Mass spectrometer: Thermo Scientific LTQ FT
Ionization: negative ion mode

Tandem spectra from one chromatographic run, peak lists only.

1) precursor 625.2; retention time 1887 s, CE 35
- 607.3	76
- 606.0	41
- 601.0	91
- 596.4	36
- 593.1	30
- 581.9	28
- 581.3	74
- 579.8	85
- 578.7	1000
- 576.9	92
- 567.1	37
- 565.7	35
- 556.5	62
- 555.6	52
- 545.0	33
- 540.9	42
- 518.1	28
- 422.0	41
- 403.0	51
- 402.0	49
- 343.2	35
- 315.2	73

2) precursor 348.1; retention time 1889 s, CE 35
- 305.1	61
- 304.0	1000
- 290.9	277
- 278.9	32
- 208.0	35
- 207.0	946

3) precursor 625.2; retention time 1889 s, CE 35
- 606.3	57
- 602.8	111
- 593.4	66
- 586.6	46
- 581.5	98
- 579.9	113
- 578.9	1000
- 577.9	235
- 575.9	91
- 565.9	47
- 564.7	57
- 556.7	193
- 555.6	168
- 524.8	46
- 497.5	47
- 488.7	111
- 487.9	76
- 477.5	57
- 463.3	102
- 402.9	109
- 402.1	64
- 357.6	51

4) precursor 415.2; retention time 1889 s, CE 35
- 379.8	21
- 370.0	68
- 368.9	24
- 356.6	10
- 347.9	555
- 346.5	26
- 304.0	907
- 279.0	16
- 278.1	12
- 274.8	174
- 224.7	19
- 207.0	1000
- 179.1	113
- 161.0	11
- 131.1	10

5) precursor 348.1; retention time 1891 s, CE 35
- 305.0	76
- 304.0	1000
- 290.9	282
- 278.8	31
- 208.1	47
- 207.0	996

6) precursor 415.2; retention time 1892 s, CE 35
- 397.1	15
- 370.9	16
- 370.0	45
- 368.9	46
- 347.8	692
- 346.9	40
- 323.8	19
- 311.1	10
- 304.0	1000
- 279.0	34
- 275.0	184
- 272.4	18
- 270.1	17
- 225.0	14
- 206.9	976
- 178.8	145
- 149.0	10
- 143.0	18
- 131.0	12

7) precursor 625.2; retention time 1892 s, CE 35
- 608.4	155
- 606.9	357
- 602.5	95
- 585.5	106
- 581.9	148
- 581.2	147
- 580.1	120
- 579.2	396
- 578.5	1000
- 566.8	96
- 563.3	129
- 554.3	173
- 524.7	149
- 488.8	106
- 487.6	82
- 486.0	88
- 466.0	98
- 416.4	103
- 376.7	126
- 369.9	187
- 315.1	379
- 274.6	91

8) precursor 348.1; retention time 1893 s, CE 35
- 321.0	11
- 305.1	46
- 304.0	1000
- 302.8	10
- 290.9	276
- 280.8	11
- 278.8	30
- 208.1	36
- 207.0	953

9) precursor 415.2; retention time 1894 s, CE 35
- 380.1	31
- 369.9	39
- 369.1	49
- 368.3	20
- 347.8	753
- 346.1	11
- 331.0	13
- 304.1	951
- 283.1	10
- 278.9	14
- 274.9	139
- 224.9	28
- 207.1	1000
- 202.9	12
- 178.9	123

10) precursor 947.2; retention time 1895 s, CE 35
- 900.1	12
- 899.0	27
- 797.7	18
- 770.9	10
- 769.2	13
- 756.2	11
- 755.2	70
- 742.1	283
- 741.0	1000
- 738.6	15
- 737.9	30
- 736.9	11
- 724.0	34
- 723.0	155

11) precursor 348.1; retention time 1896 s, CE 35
- 305.2	66
- 304.0	1000
- 291.0	291
- 279.0	32
- 208.1	36
- 206.9	957

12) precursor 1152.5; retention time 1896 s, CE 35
- 1107.0	18
- 1106.2	1000
- 1105.5	123
- 1104.2	88

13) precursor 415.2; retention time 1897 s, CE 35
- 400.5	13
- 369.9	80
- 368.9	65
- 347.8	640
- 304.0	941
- 279.8	22
- 278.9	31
- 274.9	120
- 225.0	12
- 207.7	11
- 206.9	1000
- 180.0	11
- 178.9	158
- 143.0	23

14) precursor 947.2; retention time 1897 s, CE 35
- 923.1	13
- 898.2	16
- 797.3	19
- 756.1	26
- 755.1	45
- 742.1	323
- 741.1	1000
- 738.1	38
- 737.4	22
- 724.0	41
- 723.1	170

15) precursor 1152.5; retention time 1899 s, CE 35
- 1106.4	1000
- 1105.5	176
- 1104.2	186

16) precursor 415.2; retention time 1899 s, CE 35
- 380.0	28
- 371.0	13
- 370.0	33
- 369.0	101
- 368.1	21
- 347.8	687
- 304.1	900
- 283.1	16
- 278.9	18
- 275.0	145
- 225.1	67
- 207.0	1000
- 179.0	191
- 161.0	19
- 143.2	14

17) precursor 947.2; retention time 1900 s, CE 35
- 797.2	15
- 756.1	19
- 755.1	50
- 742.3	298
- 741.1	1000
- 738.1	32
- 737.2	21
- 736.3	11
- 724.0	52
- 723.0	130
- 591.1	14

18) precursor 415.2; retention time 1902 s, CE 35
- 388.0	11
- 380.3	15
- 370.0	21
- 368.9	143
- 347.9	647
- 304.1	983
- 279.0	28
- 274.9	149
- 270.1	14
- 224.9	81
- 207.6	12
- 207.0	1000
- 180.1	17
- 178.9	256
- 161.1	15
- 142.9	25

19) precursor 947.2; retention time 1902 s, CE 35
- 913.0	14
- 901.4	10
- 900.3	12
- 797.3	15
- 756.3	11
- 755.1	60
- 742.2	322
- 741.1	1000
- 737.7	57
- 736.3	12
- 724.2	59
- 723.1	151

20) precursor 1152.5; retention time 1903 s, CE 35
- 1134.3	10
- 1133.1	13
- 1106.3	1000
- 1105.5	544
- 1104.3	553
- 1090.8	12
- 1071.6	13
- 1031.9	13
- 974.7	12
- 909.1	14
- 769.3	36

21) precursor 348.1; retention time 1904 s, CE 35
- 305.0	76
- 304.0	1000
- 291.0	267
- 278.9	25
- 208.1	41
- 207.0	907

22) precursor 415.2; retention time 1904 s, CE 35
- 370.0	47
- 368.9	196
- 347.9	529
- 304.1	1000
- 283.0	18
- 278.8	14
- 274.9	167
- 270.1	14
- 225.0	141
- 206.9	957
- 180.0	22
- 178.9	388
- 171.2	12
- 161.1	53
- 142.9	33
- 131.0	24

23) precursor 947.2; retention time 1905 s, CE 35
- 900.2	10
- 899.2	11
- 881.0	12
- 755.1	107
- 742.0	288
- 741.0	1000
- 738.0	23
- 737.1	25
- 736.0	16
- 724.1	50
- 723.1	136
- 609.2	11

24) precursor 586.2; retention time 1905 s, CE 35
- 569.2	26
- 567.9	28
- 566.8	29
- 555.2	38
- 554.1	1000
- 553.2	54
- 542.9	37
- 541.8	68
- 540.7	89
- 540.0	134
- 538.9	70
- 537.7	34
- 536.1	41
- 526.8	27
- 518.9	52
- 518.2	86
- 516.8	58
- 460.9	87
- 458.4	31
- 366.1	35
- 339.3	26
- 321.0	28

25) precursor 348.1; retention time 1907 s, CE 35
- 305.0	71
- 304.0	1000
- 290.9	275
- 280.9	12
- 278.9	27
- 208.1	40
- 206.9	989

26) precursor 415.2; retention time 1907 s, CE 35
- 396.8	11
- 369.9	53
- 368.9	199
- 348.0	519
- 347.4	70
- 304.0	916
- 283.1	53
- 278.8	40
- 274.9	122
- 225.8	12
- 224.9	188
- 207.0	1000
- 179.9	16
- 179.0	485
- 178.4	22
- 172.9	14
- 161.0	48
- 142.9	56

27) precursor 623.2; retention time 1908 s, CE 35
- 603.4	11
- 586.3	11
- 578.3	10
- 577.1	35
- 576.0	22
- 575.2	14
- 554.1	35
- 486.6	14
- 402.1	12
- 357.1	14
- 316.0	127
- 315.0	1000
- 300.9	27
- 300.0	164
- 299.2	14
- 272.1	14
- 271.1	48
- 255.1	26

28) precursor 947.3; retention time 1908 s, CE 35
- 904.3	10
- 900.2	18
- 899.2	13
- 798.9	10
- 797.8	12
- 756.0	18
- 755.1	77
- 742.1	326
- 741.1	1000
- 737.9	28
- 736.9	37
- 724.1	67
- 723.1	151

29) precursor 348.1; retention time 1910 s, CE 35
- 321.0	10
- 305.0	55
- 304.1	999
- 290.9	260
- 278.9	31
- 208.0	34
- 207.0	1000

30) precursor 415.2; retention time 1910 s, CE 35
- 372.3	16
- 371.2	15
- 370.1	79
- 369.0	268
- 368.3	39
- 347.9	563
- 346.5	11
- 304.7	13
- 304.0	925
- 283.0	57
- 278.9	34
- 278.2	15
- 274.9	187
- 226.0	12
- 225.0	227
- 224.3	20
- 206.9	1000
- 180.1	14
- 179.0	603
- 161.0	70
- 143.0	42
- 131.0	14

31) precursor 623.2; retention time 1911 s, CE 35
- 585.9	17
- 579.3	24
- 577.7	15
- 577.0	48
- 575.8	31
- 565.6	13
- 563.1	12
- 554.6	24
- 508.9	12
- 486.5	20
- 402.9	13
- 401.9	26
- 370.0	16
- 316.0	144
- 315.0	1000
- 314.3	43
- 301.1	15
- 299.9	195
- 286.8	19
- 271.0	89
- 255.1	24
- 243.0	12

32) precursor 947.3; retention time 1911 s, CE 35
- 903.5	12
- 901.4	14
- 900.3	12
- 899.6	22
- 898.8	11
- 878.0	12
- 797.6	18
- 766.9	13
- 756.2	21
- 755.2	90
- 742.1	360
- 741.0	1000
- 738.8	24
- 738.0	45
- 737.0	16
- 735.9	14
- 724.1	29
- 723.1	190
- 609.2	15

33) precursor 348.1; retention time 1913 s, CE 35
- 305.2	44
- 304.0	1000
- 290.9	261
- 279.0	26
- 208.0	29
- 207.0	912

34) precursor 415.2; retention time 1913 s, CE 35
- 370.0	60
- 368.8	447
- 347.8	574
- 330.8	14
- 326.8	11
- 323.7	11
- 304.1	1000
- 283.9	10
- 283.0	59
- 278.9	23
- 274.9	130
- 225.8	14
- 224.9	247
- 207.0	958
- 179.8	12
- 178.9	693
- 161.0	73
- 149.0	14
- 143.0	39
- 131.0	16

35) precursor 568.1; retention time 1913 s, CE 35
- 551.0	20
- 548.7	22
- 539.3	25
- 537.3	30
- 536.2	26
- 522.8	27
- 521.8	55
- 520.9	75
- 519.8	29
- 509.0	25
- 500.8	25
- 498.6	42
- 487.3	20
- 483.6	23
- 432.8	26
- 376.9	18
- 348.6	40
- 347.8	1000
- 304.2	149
- 255.0	18
- 218.9	34
- 207.1	224

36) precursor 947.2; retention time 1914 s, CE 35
- 929.2	14
- 928.5	15
- 899.7	19
- 873.3	10
- 756.1	22
- 755.1	81
- 742.1	271
- 741.1	1000
- 739.0	27
- 737.9	64
- 737.0	36
- 735.9	13
- 724.8	13
- 724.0	21
- 723.2	123
- 355.3	10

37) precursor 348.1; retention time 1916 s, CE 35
- 305.1	45
- 304.0	1000
- 290.9	277
- 278.9	26
- 208.1	39
- 207.0	951

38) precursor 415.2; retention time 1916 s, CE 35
- 379.8	11
- 369.9	23
- 368.9	245
- 347.9	518
- 347.2	83
- 304.0	945
- 283.1	72
- 278.8	20
- 274.9	153
- 226.0	13
- 224.9	223
- 207.0	1000
- 180.2	15
- 179.0	480
- 161.0	44
- 143.0	38

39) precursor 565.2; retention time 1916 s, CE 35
- 555.5	16
- 554.8	22
- 547.6	28
- 546.6	25
- 541.5	18
- 519.7	41
- 518.7	1000
- 518.0	313
- 516.9	32
- 505.9	17
- 505.1	49
- 504.1	19
- 496.9	20
- 495.6	21
- 487.2	15
- 471.1	18
- 355.3	17
- 339.2	71
- 324.9	15
- 271.2	19
- 262.0	16
- 178.9	355

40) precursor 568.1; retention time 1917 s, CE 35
- 538.2	18
- 537.1	20
- 531.6	21
- 524.1	46
- 523.1	64
- 521.8	117
- 520.7	127
- 519.6	103
- 511.3	22
- 501.0	33
- 500.4	25
- 499.6	38
- 498.7	60
- 484.0	17
- 482.4	16
- 348.7	45
- 347.8	1000
- 322.8	24
- 304.1	121
- 218.9	34
- 207.1	203
- 179.0	26

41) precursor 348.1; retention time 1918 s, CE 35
- 320.8	16
- 305.1	62
- 304.0	992
- 290.9	283
- 280.9	10
- 278.8	19
- 208.0	38
- 207.0	1000

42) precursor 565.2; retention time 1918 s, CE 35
- 548.1	19
- 522.0	18
- 521.1	26
- 519.5	73
- 518.6	1000
- 517.8	141
- 505.3	42
- 497.0	25
- 494.9	19
- 466.1	15
- 438.7	15
- 429.7	19
- 428.8	26
- 339.0	24
- 322.7	24
- 271.1	11
- 179.0	301

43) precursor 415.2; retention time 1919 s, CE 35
- 383.0	11
- 379.9	20
- 372.2	14
- 370.0	66
- 368.8	188
- 354.2	11
- 347.9	757
- 346.8	42
- 330.7	21
- 304.0	1000
- 283.1	14
- 278.8	36
- 274.9	180
- 225.9	12
- 224.9	66
- 207.0	937
- 179.0	239
- 161.2	11

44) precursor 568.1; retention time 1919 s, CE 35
- 536.1	18
- 530.7	22
- 524.9	27
- 521.9	45
- 520.7	197
- 519.7	107
- 518.9	65
- 508.7	22
- 505.3	18
- 500.9	45
- 498.7	25
- 484.5	21
- 476.9	25
- 464.9	23
- 431.1	27
- 348.9	19
- 347.9	1000
- 304.1	137
- 218.9	20
- 207.1	218
- 180.0	30
- 179.0	67

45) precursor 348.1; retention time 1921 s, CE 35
- 305.0	63
- 304.0	1000
- 290.8	283
- 281.0	11
- 278.8	27
- 208.1	39
- 207.0	893

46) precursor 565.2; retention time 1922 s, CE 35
- 546.5	16
- 534.3	13
- 521.1	13
- 519.4	19
- 518.7	1000
- 518.0	312
- 503.0	23
- 496.7	11
- 485.8	11
- 475.5	16
- 339.1	31
- 322.5	11
- 179.1	387

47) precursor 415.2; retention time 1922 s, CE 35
- 386.8	11
- 385.9	11
- 371.9	12
- 370.1	57
- 369.0	71
- 367.9	23
- 347.8	626
- 346.0	13
- 304.1	1000
- 278.9	37
- 274.9	164
- 224.9	31
- 207.0	948
- 206.0	24
- 186.0	11
- 178.9	95

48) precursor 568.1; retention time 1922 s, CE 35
- 536.1	28
- 521.9	100
- 520.7	195
- 519.8	224
- 519.1	78
- 518.2	22
- 509.2	31
- 506.0	16
- 500.7	65
- 498.7	21
- 482.8	24
- 430.8	26
- 414.0	15
- 406.1	18
- 405.4	27
- 348.6	25
- 347.8	1000
- 325.3	18
- 304.1	141
- 218.9	34
- 207.1	200
- 179.0	26

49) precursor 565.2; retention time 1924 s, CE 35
- 520.0	10
- 518.7	1000
- 517.9	153
- 495.7	12
- 339.0	51
- 178.9	304

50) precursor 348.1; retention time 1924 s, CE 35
- 320.9	13
- 305.0	55
- 304.0	1000
- 290.8	262
- 279.0	30
- 208.1	45
- 207.0	938

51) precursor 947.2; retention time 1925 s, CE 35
- 756.1	27
- 755.1	78
- 742.0	336
- 741.1	1000
- 737.9	10
- 737.2	14
- 724.1	65
- 723.1	166

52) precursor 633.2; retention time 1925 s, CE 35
- 615.0	46
- 613.0	17
- 610.6	23
- 588.1	62
- 586.9	1000
- 585.8	46
- 585.2	60
- 566.2	18
- 564.6	43
- 552.8	15
- 538.2	22
- 523.1	11
- 500.6	11
- 496.9	20
- 477.1	14
- 475.3	25
- 472.5	17
- 466.8	12
- 405.4	13
- 391.4	15
- 368.0	18
- 275.0	13

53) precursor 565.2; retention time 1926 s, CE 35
- 521.2	16
- 518.6	1000
- 517.9	142
- 505.1	14
- 339.0	34
- 271.0	12
- 179.0	224
- 178.4	13

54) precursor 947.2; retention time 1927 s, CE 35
- 756.2	21
- 755.1	61
- 742.1	293
- 741.1	1000
- 737.8	11
- 737.0	13
- 724.1	48
- 723.0	162

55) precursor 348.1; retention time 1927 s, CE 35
- 305.1	70
- 303.9	1000
- 290.9	262
- 278.9	18
- 208.1	43
- 207.0	993

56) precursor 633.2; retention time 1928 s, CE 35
- 615.1	16
- 614.2	44
- 597.3	15
- 590.2	15
- 589.0	16
- 588.0	60
- 586.8	1000
- 586.2	49
- 585.1	47
- 549.1	11
- 546.1	16
- 495.6	18
- 405.2	12

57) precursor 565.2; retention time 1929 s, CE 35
- 521.0	13
- 518.7	1000
- 517.8	128
- 505.0	13
- 496.8	10
- 339.1	27
- 179.0	300

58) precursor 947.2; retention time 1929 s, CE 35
- 756.1	25
- 755.1	54
- 742.1	289
- 741.1	1000
- 737.0	11
- 724.0	44
- 723.1	154

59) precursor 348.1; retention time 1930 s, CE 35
- 320.8	15
- 305.1	40
- 303.9	1000
- 290.8	269
- 280.9	11
- 278.9	30
- 208.1	34
- 207.0	997

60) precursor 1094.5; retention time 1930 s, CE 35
- 1048.2	1000
- 1046.3	13

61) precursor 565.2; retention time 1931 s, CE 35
- 519.5	31
- 518.7	1000
- 518.1	359
- 339.1	48
- 271.2	11
- 178.9	342

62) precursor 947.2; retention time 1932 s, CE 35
- 756.3	16
- 755.2	65
- 742.1	307
- 741.1	1000
- 724.1	49
- 723.0	134

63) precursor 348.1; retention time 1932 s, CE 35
- 305.0	41
- 304.0	1000
- 290.9	252
- 278.8	24
- 208.1	26
- 207.0	914
